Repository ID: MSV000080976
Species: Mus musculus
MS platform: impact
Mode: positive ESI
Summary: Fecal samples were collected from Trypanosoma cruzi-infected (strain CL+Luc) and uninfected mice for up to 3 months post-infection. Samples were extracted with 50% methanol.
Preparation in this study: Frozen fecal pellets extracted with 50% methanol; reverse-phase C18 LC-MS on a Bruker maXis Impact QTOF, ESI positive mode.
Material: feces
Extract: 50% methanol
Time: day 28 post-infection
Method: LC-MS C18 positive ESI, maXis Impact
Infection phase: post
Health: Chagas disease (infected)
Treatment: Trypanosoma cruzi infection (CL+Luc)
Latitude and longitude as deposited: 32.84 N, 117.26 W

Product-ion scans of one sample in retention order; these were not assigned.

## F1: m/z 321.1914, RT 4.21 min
Large (>40%): 108.085, 136.080, 150.095, 168.106. Medium (10-40%): 83.091, 126.096, 148.079, 178.091, 196.099. Small (<10%): 95.090, 105.071, 107.088, 109.089, 119.090, 122.101, 127.099, 131.074, 133.103, 134.102, 137.083, 143.086, 149.103, 151.100, 166.089, 169.109, 179.102, 184.084, 194.085, 233.168, 261.162, 275.178, 285.166, 303.181.

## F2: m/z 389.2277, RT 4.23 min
Large (>40%): 317.196. Medium (10-40%): 318.199. Small (<10%): 120.085, 123.121, 259.154, 344.120.

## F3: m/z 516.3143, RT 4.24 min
Large (>40%): 126.026, 337.255, 462.270. Medium (10-40%): 147.121, 159.121, 161.136, 173.137, 175.152, 199.152, 208.067, 213.166, 319.245, 338.258, 355.266, 463.272, 480.281. Small (<10%): 119.090, 133.105, 135.120, 145.106, 175.115, 177.131, 185.136, 209.135, 211.151, 225.166, 227.146, 227.183, 295.244, 300.129, 309.259, 314.142, 320.246, 356.266, 437.303, 481.284.

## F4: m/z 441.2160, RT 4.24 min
Large (>40%): 177.059. Medium (10-40%): 145.032, 265.158. Small (<10%): 117.038, 146.036, 149.064, 178.062.

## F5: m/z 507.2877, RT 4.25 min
Large (>40%): 126.026, 221.156, 382.262. Medium (10-40%): 85.033, 95.091, 119.092, 120.087, 125.099, 144.104, 180.106, 185.135, 203.146, 213.163, 214.165, 229.156, 346.167, 381.275, 383.263, 435.260. Small (<10%): 86.100, 107.088, 109.105, 116.075, 123.086, 133.107, 135.083, 136.078, 137.100, 143.090, 145.105, 162.118, 166.093, 175.151, 222.161, 263.139, 305.176.

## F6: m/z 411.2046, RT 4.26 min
Large (>40%): 147.048, 177.058. Medium (10-40%): 145.032, 178.062. Small (<10%): 117.037, 119.054, 146.035, 148.052, 149.064, 218.120, 235.148, 265.158.

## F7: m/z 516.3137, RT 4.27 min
Large (>40%): 126.026, 337.256, 462.270. Medium (10-40%): 86.100, 130.054, 133.105, 147.121, 159.120, 161.136, 175.118, 175.152, 185.134, 187.114, 199.150, 208.067, 213.167, 227.148, 229.156, 300.129, 319.244, 338.258, 355.266, 356.264, 437.301, 463.274, 480.279, 481.284. Small (<10%): 135.121, 156.082, 163.116, 173.136, 211.151, 241.162, 288.127, 320.241, 438.312.

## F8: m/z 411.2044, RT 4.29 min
Large (>40%): 147.048, 177.058. Medium (10-40%): 145.033, 178.061. Small (<10%): 117.038, 119.054, 123.048, 146.035, 148.051, 149.064, 218.122, 235.147, 249.151, 265.157.

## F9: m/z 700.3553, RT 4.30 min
Large (>40%): 450.172, 451.178, 575.253, 576.261, 698.325. Medium (10-40%): 301.158, 452.181, 573.241, 574.244, 577.263. Small (<10%): 180.106, 271.148, 287.111, 302.163, 303.172, 325.160, 378.151, 408.161, 410.177, 453.181, 557.246, 578.269.

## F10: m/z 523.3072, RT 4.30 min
Large (>40%): 263.142. Medium (10-40%): 70.070, 86.102, 120.085, 233.168, 264.146. Small (<10%): 121.087, 159.097, 166.090, 175.092, 180.105, 211.150, 217.137, 234.171, 261.160, 521.275.

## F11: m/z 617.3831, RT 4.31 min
Large (>40%): 214.159, 242.154, 263.142, 355.236. Medium (10-40%): 86.101, 196.147, 197.133, 224.143, 264.146, 337.227, 376.226, 540.008. Small (<10%): 70.071, 120.085, 148.009, 159.096, 169.138, 183.153, 211.148, 215.163, 225.127, 243.156, 338.213, 356.240, 373.179, 393.973, 463.275, 464.219, 465.224, 466.231, 477.989, 484.251, 502.262, 520.272, 558.019, 599.359.

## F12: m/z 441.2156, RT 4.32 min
Large (>40%): 177.059. Medium (10-40%): 145.033, 178.062. Small (<10%): 117.038, 149.064, 265.158.

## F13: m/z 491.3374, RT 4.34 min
Large (>40%): 86.101, 120.085, 184.076, 185.170, 213.163. Medium (10-40%): 110.075, 116.075, 136.080, 166.090, 173.133, 180.107, 186.116, 199.183, 233.171, 261.164, 279.140, 279.174, 367.174. Small (<10%): 81.074, 104.113, 121.089, 147.122, 153.135, 159.120, 161.137, 175.115, 215.144, 227.178, 229.160, 233.132, 245.052, 249.170, 263.140, 349.144, 488.354, 491.342.

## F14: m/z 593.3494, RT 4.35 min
Large (>40%): 343.168, 344.175. Medium (10-40%): 345.179, 468.251, 469.257, 591.319. Small (<10%): 466.236, 467.242, 470.262.

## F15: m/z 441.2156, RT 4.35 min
Large (>40%): 177.059. Medium (10-40%): 145.032, 178.062. Small (<10%): 117.038, 146.036, 149.064, 265.158.

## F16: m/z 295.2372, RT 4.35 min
Large (>40%): 124.080, 211.127, 285.163. Medium (10-40%): 83.090, 110.065, 125.086, 126.095, 136.083, 151.114, 164.075, 180.104, 212.133, 225.141, 269.135, 270.136, 271.149, 272.152, 283.146, 284.154, 286.165. Small (<10%): 91.060, 93.073, 95.092, 96.087, 105.074, 106.071, 109.106, 119.089, 120.084, 152.117, 163.115, 197.111, 213.144, 226.148, 265.138, 279.153.

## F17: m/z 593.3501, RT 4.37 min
Large (>40%): 343.168, 344.175. Medium (10-40%): 345.178, 468.251, 469.257, 591.319. Small (<10%): 466.235, 467.242, 470.262.

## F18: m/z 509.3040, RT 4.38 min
Large (>40%): 126.026, 384.277. Medium (10-40%): 85.033, 144.107, 195.178, 259.193, 297.209, 330.175, 383.293, 385.281. Small (<10%): 120.085, 121.104, 125.099, 162.117, 177.168, 180.107, 187.150, 223.172, 240.197, 241.184, 255.173, 325.203, 331.178, 343.170, 343.213, 348.188, 349.190, 385.142, 386.284.

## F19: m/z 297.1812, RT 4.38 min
Large (>40%): 124.080, 211.126, 285.162. Medium (10-40%): 81.074, 83.092, 96.087, 110.065, 125.088, 126.096, 136.077, 164.075, 212.131, 225.144, 269.131, 270.138, 271.147, 283.148, 286.168. Small (<10%): 79.059, 119.089, 120.086, 121.096, 133.107, 135.124, 162.114, 166.091, 180.105, 210.118, 211.080, 224.136, 226.155, 239.159, 253.089, 272.160, 281.086, 284.154.

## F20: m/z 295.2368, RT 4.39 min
Large (>40%): 124.080, 164.075, 285.163. Medium (10-40%): 79.060, 83.092, 95.090, 107.089, 110.065, 125.087, 126.095, 136.081, 151.114, 180.104, 211.126, 212.135, 225.142, 239.155, 253.091, 265.137, 269.134, 270.141, 271.146, 283.146, 286.164. Small (<10%): 106.068, 111.069, 131.091, 137.083, 166.088, 175.116, 177.086, 178.091, 224.138, 226.148.

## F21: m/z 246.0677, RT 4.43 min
Large (>40%): 228.051. Medium (10-40%): 182.063, 184.079, 204.052, 212.073, 229.054. Small (<10%): 115.058, 145.067, 156.086, 159.031, 159.084, 160.079, 166.068, 167.078, 170.063, 172.080, 173.086, 176.057, 185.085, 194.063, 198.060, 199.066, 201.042, 213.081, 231.040.

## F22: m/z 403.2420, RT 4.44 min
Large (>40%): 331.212. Medium (10-40%): 332.216.

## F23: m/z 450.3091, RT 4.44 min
Large (>40%): 110.076, 156.081, 404.293. Medium (10-40%): 112.091, 405.302, 406.306. Small (<10%): 84.086, 95.064, 99.086, 111.081, 120.084, 123.121, 133.107, 136.069, 137.061, 137.100, 147.121, 157.084, 159.120, 165.139, 173.099, 173.136, 180.108, 253.190, 257.155, 261.199, 271.211, 293.214, 324.148, 353.204, 369.066, 371.215, 376.237, 387.083, 448.236, 448.278.

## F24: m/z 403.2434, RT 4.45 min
Large (>40%): 331.211. Medium (10-40%): 332.215.

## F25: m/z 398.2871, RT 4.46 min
Large (>40%): 131.075. Medium (10-40%): 103.080, 331.213. Small (<10%): 59.056, 117.094, 119.089, 120.084, 121.105, 132.078, 147.085, 175.138, 189.115, 263.089, 344.260, 361.289, 364.285, 379.300, 381.315, 396.244.

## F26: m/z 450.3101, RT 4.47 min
Large (>40%): 110.076, 156.080, 404.293. Medium (10-40%): 405.294, 406.305. Small (<10%): 83.067, 95.065, 111.062, 112.091, 118.091, 119.092, 121.104, 131.090, 133.034, 133.106, 134.033, 135.119, 136.066, 139.056, 147.123, 149.133, 150.064, 155.111, 157.081, 159.122, 185.136, 197.135, 211.150, 343.189, 377.283, 379.215, 389.278, 406.271, 407.309, 433.275, 448.290.

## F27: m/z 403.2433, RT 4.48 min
Large (>40%): 331.212. Medium (10-40%): 332.216.

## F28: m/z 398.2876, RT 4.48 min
Large (>40%): 131.074. Medium (10-40%): 103.080, 331.213. Small (<10%): 59.055, 117.096, 132.077.

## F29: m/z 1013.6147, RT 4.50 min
Large (>40%): 399.189, 498.257, 611.343, 682.375, 783.427, 864.483. Medium (10-40%): 284.163, 312.155, 328.187, 411.230, 470.262, 499.261, 524.307, 583.343, 593.337, 595.350, 612.342, 683.383, 765.414, 766.416, 784.426, 865.487, 866.498, 882.486, 883.496, 995.579. Small (<10%): 159.096, 400.196, 480.248, 482.263, 569.300, 581.334, 589.306, 594.342, 597.325, 996.571.

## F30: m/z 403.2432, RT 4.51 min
Large (>40%): 331.212. Medium (10-40%): 332.215.

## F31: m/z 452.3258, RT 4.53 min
Large (>40%): 110.075, 156.081, 406.310. Medium (10-40%): 137.064, 407.307, 450.300. Small (<10%): 83.068, 95.065, 111.078, 112.090, 133.032, 133.108, 149.099, 157.085, 177.056, 327.137, 404.294, 408.321, 409.325, 449.281, 450.256.

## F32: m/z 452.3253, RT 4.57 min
Large (>40%): 110.076, 156.081, 406.309. Medium (10-40%): 407.311, 408.326, 450.296. Small (<10%): 83.065, 95.063, 95.088, 99.087, 107.091, 111.073, 112.091, 116.074, 121.068, 133.107, 137.064, 145.107, 147.123, 149.064, 157.086, 159.120, 163.115, 177.059, 183.122, 187.153, 287.202, 327.138, 352.192, 369.194, 375.244, 397.313, 404.289, 415.326, 449.257, 449.282.

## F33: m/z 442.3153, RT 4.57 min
Large (>40%): 131.074. Medium (10-40%): 103.081, 105.075, 124.082, 137.064, 140.110, 145.032, 145.106, 159.122, 177.057, 206.122, 253.196, 375.237. Small (<10%): 72.087, 85.070, 95.093, 97.070, 109.107, 117.095, 130.087, 133.107, 135.118, 138.096, 147.122, 157.104, 169.107, 237.166, 241.202, 250.150, 267.168, 278.158, 323.093, 351.234, 353.251, 377.291, 423.288.

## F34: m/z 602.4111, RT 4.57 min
Large (>40%): 263.143. Medium (10-40%): 199.185, 227.178, 264.145, 313.178, 341.174. Small (<10%): 70.071, 86.101, 116.076, 200.095, 200.187, 211.148, 227.105, 228.090, 228.182, 314.181, 376.226, 488.242.

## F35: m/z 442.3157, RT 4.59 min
Large (>40%): 131.074. Medium (10-40%): 103.080, 124.078, 133.105, 137.064, 140.112, 145.032, 177.060, 228.051, 253.196, 375.238. Small (<10%): 72.086, 81.075, 84.084, 95.091, 110.075, 119.054, 130.091, 132.079, 135.121, 147.119, 149.065, 151.118, 157.105, 159.120, 161.137, 163.115, 209.134, 242.027, 250.148, 255.179, 301.068, 323.096, 423.290, 424.294, 440.142.

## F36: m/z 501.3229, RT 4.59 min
Large (>40%): 217.174, 245.168, 273.163. Medium (10-40%): 98.101, 116.076, 134.101, 229.158, 246.171, 274.166. Small (<10%): 86.102, 117.078, 120.084, 132.084, 135.104, 147.122, 213.170, 218.175, 309.265, 317.066, 337.256, 345.148, 353.255, 363.156, 462.269, 463.268, 498.323, 499.318.

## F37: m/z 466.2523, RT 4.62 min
Large (>40%): 181.137, 225.164. Medium (10-40%): 86.102, 112.080, 124.117, 126.027, 160.083, 169.137, 226.166, 253.156, 273.166, 279.174, 303.055, 345.147. Small (<10%): 110.076, 113.074, 126.133, 131.077, 136.068, 139.090, 144.053, 156.079, 161.136, 166.090, 172.119, 173.134, 177.129, 201.168, 208.069, 209.133, 215.181, 293.215, 317.190, 339.268, 418.239, 464.280.

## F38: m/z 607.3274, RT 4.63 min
Large (>40%): 180.106, 303.173. Medium (10-40%): 181.108, 304.175. Small (<10%): 124.080, 182.085, 301.157, 314.179, 315.137, 317.152, 347.166, 357.184, 482.232, 483.236.

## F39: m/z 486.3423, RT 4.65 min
Large (>40%): 131.074, 359.164. Medium (10-40%): 103.079, 126.027, 133.106, 135.121, 147.121, 156.079, 159.120, 318.285, 331.169, 351.188, 360.168, 369.199, 419.263, 465.285. Small (<10%): 93.075, 109.105, 111.082, 120.086, 132.078, 143.091, 148.124, 149.138, 151.114, 157.108, 163.117, 189.126, 208.069, 229.158, 332.169, 339.270, 340.270, 358.154, 369.250, 466.300.

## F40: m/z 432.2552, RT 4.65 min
Large (>40%): 228.051, 229.059. Medium (10-40%): 414.232. Small (<10%): 100.027, 109.105, 118.092, 119.091, 139.115, 145.105, 146.029, 147.119, 151.114, 159.119, 160.046, 162.115, 165.097, 166.098, 204.108, 217.161, 230.063, 240.109, 242.123, 258.118, 276.127, 286.113, 291.198, 293.213, 304.123, 314.144, 368.226, 412.217, 415.238, 432.252.
